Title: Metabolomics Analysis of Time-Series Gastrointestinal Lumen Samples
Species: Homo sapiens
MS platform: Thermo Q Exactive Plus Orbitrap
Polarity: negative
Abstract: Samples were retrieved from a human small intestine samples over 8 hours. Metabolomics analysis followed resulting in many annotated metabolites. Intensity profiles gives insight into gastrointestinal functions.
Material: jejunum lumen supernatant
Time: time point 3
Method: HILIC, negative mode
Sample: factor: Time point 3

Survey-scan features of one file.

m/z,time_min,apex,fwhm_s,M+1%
164.835,7.26,1.3e5,6,-
116.927,7.27,5.8e5,2,-
160.840,7.27,4.3e5,6,-
162.838,7.27,4.1e5,4,-
170.832,7.27,1.4e5,8,-
168.835,7.27,9.2e4,8,-
377.182,7.28,3.6e5,2,21
327.651,7.28,1.7e5,2,38
82.953,7.28,1.5e5,4,-
316.187,7.28,1.4e5,2,-
221.902,7.28,8.0e4,7,-
115.919,7.28,2.5e5,6,-
116.927,7.29,6.1e5,2,-
100.932,7.29,3.6e5,3,-
401.239,7.30,4.0e5,2,18
130.086,7.30,4.0e5,1,-
437.216,7.30,1.7e5,2,20
364.187,7.30,1.3e5,2,21
265.988,7.30,8.1e4,3,-
75.007,7.30,1.9e5,2,-
229.936,7.30,1.3e5,10,7
94.979,7.30,1.2e5,4,-
130.086,7.31,5.6e5,2,7
100.932,7.31,3.9e5,3,-
218.962,7.31,2.6e5,29,-
276.017,7.31,1.3e5,3,8
191.055,7.31,1.1e5,25,9
173.956,7.31,1.1e5,29,-
317.020,7.31,1.1e5,3,-
154.946,7.31,1.0e5,13,-
188.940,7.31,7.9e4,8,-
256.058,7.32,1.7e5,7,8
209.933,7.32,1.2e5,19,6
142.980,7.32,8.8e4,31,-
84.008,7.32,7.5e4,34,-
140.149,7.32,1.2e5,3,6
94.979,7.32,1.0e5,2,-
288.908,7.32,8.3e4,15,-
102.955,7.32,2.2e5,10,-
286.911,7.32,2.0e5,14,-
194.904,7.33,1.1e5,26,-
92.926,7.33,8.5e4,13,-
75.007,7.33,1.9e5,1,3
98.970,7.33,1.2e5,10,-
61.987,7.34,3.8e5,28,-
454.266,7.34,1.4e5,3,-
493.145,7.36,9.5e4,7,25
94.979,7.36,8.5e4,1,-
82.953,7.36,1.2e5,4,-
100.932,7.37,3.7e5,2,-
75.007,7.37,2.2e5,2,-
146.937,7.37,9.0e4,27,-
117.927,7.37,8.2e4,25,-
75.007,7.38,2.2e5,7,-
258.074,7.39,4.3e5,3,9
235.108,7.39,3.5e5,3,12
394.197,7.39,1.9e5,2,20
247.111,7.39,1.3e5,2,9
98.970,7.39,1.2e5,4,-
116.024,7.39,1.1e5,13,-
222.097,7.39,7.8e4,3,10
189.039,7.39,2.7e5,3,9
279.134,7.40,5.1e5,2,-
115.919,7.41,2.6e5,5,-
347.121,7.41,8.4e4,3,18
116.927,7.41,6.2e5,3,-
100.932,7.41,3.7e5,8,-
401.239,7.41,2.2e5,2,18
387.224,7.41,1.4e5,2,20
116.024,7.41,1.1e5,5,-
94.979,7.41,9.3e4,2,-
437.216,7.41,8.0e4,2,19
132.866,7.42,3.5e5,6,-
102.955,7.44,2.3e5,7,-
144.922,7.44,1.2e5,71,-
116.927,7.44,5.8e5,2,-
115.919,7.44,2.7e5,5,-
232.924,7.44,1.9e5,22,-
190.927,7.44,1.4e5,26,-
82.953,7.44,1.1e5,1,-
250.981,7.44,1.0e5,14,-
450.175,7.44,1.0e5,2,19
506.260,7.44,8.2e4,2,29
132.866,7.45,3.4e5,1,-
104.952,7.46,7.9e4,11,-
116.927,7.47,5.3e5,2,-
132.866,7.47,3.6e5,3,-
294.093,7.47,2.2e5,2,29
589.195,7.47,8.5e4,2,30
330.202,7.48,9.9e4,2,18
82.953,7.48,1.1e5,4,-
116.927,7.49,5.0e5,2,-
215.139,7.50,3.6e5,3,13
102.955,7.51,2.4e5,3,-
75.007,7.51,2.3e5,1,-
98.970,7.51,1.5e5,6,-
132.866,7.52,2.9e5,2,-
102.955,7.52,2.2e5,3,-
154.946,7.53,1.0e5,5,-
148.042,7.53,1.7e5,3,-
